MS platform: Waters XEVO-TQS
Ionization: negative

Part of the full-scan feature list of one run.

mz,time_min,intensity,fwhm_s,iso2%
195.029,0.54,1.1e6,14,-
234.538,0.54,1.1e6,8,-
233.194,0.54,9.9e5,8,-
234.731,0.58,2.1e6,18,-
234.602,0.58,2.0e6,18,-
365.737,0.58,1.9e6,10,-
339.101,0.61,1.9e6,35,-
230.376,0.61,1.5e6,18,-
235.051,0.61,1.5e6,18,-
219.170,0.61,1.3e6,33,-
97.307,0.61,1.2e6,14,-
455.309,0.65,1.5e6,16,-
283.715,0.65,1.1e6,18,-
454.669,0.68,2.6e6,12,-
454.989,0.68,2.3e6,12,-
190.931,0.68,1.9e6,8,-
232.553,0.68,1.9e6,16,-
455.181,0.68,1.8e6,22,-
455.117,0.68,1.7e6,12,-
338.717,0.68,1.6e6,14,-
454.925,0.68,1.4e6,14,-
218.722,0.68,1.3e6,18,-
664.917,0.68,1.2e6,22,-
297.354,0.68,1.1e6,22,-
455.053,0.71,2.7e6,14,-
96.794,0.71,2.1e6,24,-
455.565,0.71,1.5e6,20,-
454.797,0.71,1.2e6,10,-
163.715,0.75,1.8e6,14,-
335.259,0.75,1.7e6,33,-
255.413,0.75,1.5e6,27,-
249.138,0.75,1.4e6,31,-
254.965,0.75,1.4e6,59,-
254.901,0.75,1.2e6,12,-
97.114,0.78,1.6e6,51,-
243.247,0.78,1.6e6,12,-
230.056,0.82,4.1e6,8,-
383.152,0.82,3.6e6,12,-
229.800,0.82,3.2e6,12,-
229.736,0.82,2.9e6,6,-
383.088,0.82,2.2e6,18,-
229.672,0.82,2.1e6,14,-
382.896,0.82,2.0e6,18,-
382.704,0.82,1.9e6,12,-
383.344,0.82,1.8e6,22,-
117.095,0.82,1.5e6,14,-
383.024,0.82,1.4e6,20,-
164.035,0.82,1.0e6,18,-
383.408,0.85,2.2e6,8,-
339.293,0.85,2.0e6,12,-
283.459,0.85,1.7e6,61,-
382.768,0.85,1.6e6,18,-
147.130,0.85,1.6e6,31,-
163.779,0.85,1.5e6,8,-
146.937,0.85,1.5e6,27,-
219.490,0.85,1.4e6,31,-
190.611,0.85,1.4e6,22,-
116.903,0.85,1.1e6,27,-
296.841,0.85,1.1e6,18,-
163.907,0.88,2.3e6,16,-
334.939,0.88,1.9e6,12,-
282.883,0.88,1.8e6,20,-
382.960,0.88,1.5e6,16,-
255.541,0.88,1.2e6,14,-
255.477,0.88,6.9e5,16,-
163.971,0.92,2.0e6,16,-
305.806,0.92,1.9e6,31,-
62.403,0.92,1.3e6,18,-
383.216,0.92,1.3e6,22,-
194.965,0.92,1.3e6,27,-
191.379,0.92,1.2e6,16,-
282.755,0.95,1.5e6,20,-
195.029,0.99,1.6e6,16,-
338.845,0.99,1.2e6,14,-
312.017,0.99,9.6e5,18,-
219.362,1.02,1.8e6,24,-
147.001,1.02,1.4e6,18,-
339.485,1.02,1.2e6,18,-
218.786,1.02,9.9e5,16,-
97.050,1.05,1.8e6,18,-
194.837,1.05,1.4e6,41,-
268.988,1.09,1.6e6,16,-
311.632,1.09,1.6e6,35,-
254.837,1.09,1.5e6,24,-
134.130,1.09,1.2e6,24,-
255.605,1.09,1.1e6,16,-
312.209,1.09,9.5e5,22,-
310.864,1.12,4.3e6,12,-
311.248,1.12,3.3e6,16,-
311.504,1.12,2.4e6,10,-
311.825,1.12,1.8e6,12,-
312.401,1.12,1.7e6,8,-
146.681,1.12,1.4e6,18,-
219.298,1.12,1.3e6,16,-
283.587,1.12,1.2e6,22,-
311.312,1.16,5.5e6,8,-
172.745,1.16,4.8e6,16,-
310.928,1.16,4.4e6,14,-
311.056,1.16,4.3e6,18,-
310.736,1.16,4.3e6,10,-
